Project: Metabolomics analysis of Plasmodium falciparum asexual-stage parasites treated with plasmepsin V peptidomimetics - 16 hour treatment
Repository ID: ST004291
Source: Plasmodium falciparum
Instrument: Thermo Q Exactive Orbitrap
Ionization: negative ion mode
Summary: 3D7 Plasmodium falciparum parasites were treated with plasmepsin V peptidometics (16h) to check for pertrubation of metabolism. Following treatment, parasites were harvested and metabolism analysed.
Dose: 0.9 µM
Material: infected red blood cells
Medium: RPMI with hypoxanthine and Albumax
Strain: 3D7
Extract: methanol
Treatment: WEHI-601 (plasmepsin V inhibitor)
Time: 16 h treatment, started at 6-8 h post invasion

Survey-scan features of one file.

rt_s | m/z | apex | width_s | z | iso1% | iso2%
4 | 738.115 | 7.4e4 | 6 | - | - | -
6 | 504.859 | 8.1e4 | 4 | - | - | -
8 | 919.704 | 8.0e4 | 8 | - | - | -
8 | 648.118 | 6.2e4 | 8 | - | - | -
8 | 141.982 | 5.8e4 | 10 | - | - | -
10 | 188.906 | 8.0e4 | 12 | - | - | -
10 | 100.996 | 7.2e4 | 8 | - | - | -
10 | 767.750 | 5.6e4 | 9 | - | - | -
11 | 875.738 | 7.2e4 | 11 | - | - | -
11 | 1037.155 | 6.0e4 | 12 | - | - | -
13 | 864.736 | 9.2e4 | 12 | - | - | -
13 | 961.691 | 6.3e4 | 7 | - | - | -
13 | 702.792 | 6.0e4 | 11 | - | - | -
14 | 641.825 | 7.8e4 | 6 | - | - | -
17 | 599.833 | 8.2e4 | 5 | - | - | -
18 | 932.695 | 6.5e4 | 15 | - | - | -
18 | 504.860 | 5.6e4 | 10 | - | - | -
18 | 100.979 | 5.5e4 | 4 | - | - | -
18 | 124.002 | 5.4e4 | 8 | - | - | -
19 | 800.774 | 7.9e4 | 4 | - | - | -
19 | 666.781 | 7.7e4 | 18 | - | - | -
19 | 560.317 | 7.2e4 | 25 | - | - | -
19 | 719.098 | 6.4e4 | 7 | - | - | -
20 | 710.118 | 6.5e4 | 7 | - | - | -
21 | 557.842 | 9.0e4 | 11 | - | - | -
21 | 1049.985 | 6.6e4 | 25 | - | - | -
21 | 100.978 | 6.5e4 | 7 | - | - | -
21 | 792.746 | 6.1e4 | 10 | - | - | -
22 | 979.347 | 8.5e4 | 11 | - | - | -
22 | 661.451 | 7.1e4 | 21 | - | - | -
22 | 695.463 | 6.5e4 | 6 | - | - | -
23 | 648.118 | 9.0e4 | 4 | - | - | -
24 | 674.798 | 1.4e5 | 11 | - | - | -
25 | 758.777 | 1.2e5 | 10 | - | - | -
26 | 919.701 | 6.0e4 | 12 | - | - | -
26 | 1107.301 | 5.8e4 | 13 | - | - | -
27 | 94.981 | 1.5e5 | 16 | - | - | -
27 | 739.262 | 1.2e5 | 10 | - | - | -
27 | 125.900 | 8.1e4 | 25 | - | - | -
27 | 992.690 | 5.7e4 | 11 | - | - | -
